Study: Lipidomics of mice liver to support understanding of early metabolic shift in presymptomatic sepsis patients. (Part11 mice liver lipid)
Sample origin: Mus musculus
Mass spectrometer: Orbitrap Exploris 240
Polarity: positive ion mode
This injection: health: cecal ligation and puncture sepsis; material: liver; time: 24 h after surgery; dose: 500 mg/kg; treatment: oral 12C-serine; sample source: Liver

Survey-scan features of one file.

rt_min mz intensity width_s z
10.51 1431.000 6.0e5 7 1
10.51 766.582 4.7e5 9 -
10.51 766.538 2.7e5 8 -
10.51 1204.274 2.6e5 7 -
10.51 1044.202 2.5e5 10 1
10.51 258.098 2.3e5 38 -
10.52 1342.926 1.2e6 6 1
10.52 748.586 9.1e5 8 1
10.52 796.622 7.0e5 10 1
10.52 838.525 3.1e5 9 -
10.52 607.393 3.0e5 3 -
10.52 1370.957 2.5e5 6 -
10.52 387.215 2.0e5 10 -
10.53 1398.989 1.2e6 8 1
10.53 283.175 1.8e5 40 -
10.54 765.576 1.5e6 10 -
10.54 874.486 1.0e6 18 -
10.54 848.508 4.0e5 9 -
10.54 1019.216 3.3e5 9 -
10.54 904.471 2.7e5 6 -
10.54 748.542 2.4e5 10 -
10.54 344.228 1.6e5 37 -
10.56 694.497 7.4e5 9 1
10.56 679.471 5.5e5 7 -
10.56 1402.002 2.4e5 3 -
10.56 238.099 2.2e5 89 -
10.56 880.505 1.9e5 5 -
10.57 1004.444 2.5e5 8 -
10.57 824.474 2.1e5 5 -
10.57 906.508 1.8e5 5 -
10.58 1021.214 3.1e5 5 -
10.58 821.627 2.3e5 13 -
10.58 832.516 1.6e5 7 -
10.59 663.492 6.4e5 3 1
10.59 926.446 1.7e5 6 -
10.59 372.244 1.6e5 7 -
10.60 1039.313 1.9e5 7 -
10.60 864.459 1.5e5 5 -
10.61 562.517 7.9e5 10 -
10.61 816.550 5.0e5 10 1
10.61 820.621 4.1e5 18 -
10.61 785.652 1.7e5 9 -
10.61 878.523 1.4e5 7 -
10.62 537.535 1.9e5 12 -
10.62 578.491 1.9e5 7 1
10.62 892.542 1.5e5 19 -
10.63 540.451 2.6e5 10 -
10.64 540.535 1.6e6 11 -
10.64 613.625 2.4e5 12 1
10.66 984.236 4.8e5 11 -
10.66 563.520 2.5e5 12 -
10.68 541.539 6.0e5 11 -
10.68 985.236 4.8e5 12 1
10.69 772.585 2.5e5 13 1
10.76 220.935 1.5e5 19 -
10.77 288.922 2.9e5 15 -
10.81 824.615 5.5e5 17 1
10.83 862.631 4.6e5 12 1
10.83 675.567 3.7e5 14 -
10.83 1034.676 1.6e5 5 -
10.84 608.525 1.7e6 10 1
10.84 690.603 1.3e6 10 1
10.84 637.551 8.0e5 9 1
10.84 650.572 3.5e5 7 1
10.86 629.454 1.0e6 11 1
10.86 660.556 8.3e5 5 -
10.86 599.502 4.6e5 10 -
10.86 822.637 4.5e5 9 1
10.86 701.465 3.5e5 11 1
10.86 634.485 1.9e5 6 -
10.86 880.470 1.8e5 12 -
10.86 980.445 1.6e5 7 -
10.86 840.459 1.5e5 11 -
10.86 791.614 1.5e5 18 -
10.87 767.539 1.7e6 12 -
10.87 661.553 6.7e5 10 -
10.87 683.502 3.9e5 9 -
10.87 783.510 3.4e5 11 -
10.87 706.578 3.4e5 9 1
10.87 819.647 1.6e5 8 -
10.87 499.314 1.5e5 12 -
10.87 1282.000 1.5e5 8 -
10.87 814.522 1.4e5 12 -
10.87 834.515 1.4e5 10 1
10.88 648.555 6.6e5 8 1
10.88 337.274 5.2e5 8 1
10.88 834.220 5.1e5 10 1
10.88 829.508 4.4e5 12 1
10.88 1229.987 4.3e5 9 1
10.88 701.527 1.8e5 7 -
10.88 660.490 1.6e5 18 -
10.88 591.498 1.6e5 7 -
10.88 882.504 1.5e5 10 -
10.88 391.754 1.5e5 9 -
10.88 902.586 1.5e5 10 -
10.88 587.367 1.4e5 5 -
10.89 617.514 1.5e6 9 1
10.89 858.596 3.3e5 9 -
10.89 851.491 3.2e5 12 -
10.89 603.536 3.2e5 9 1
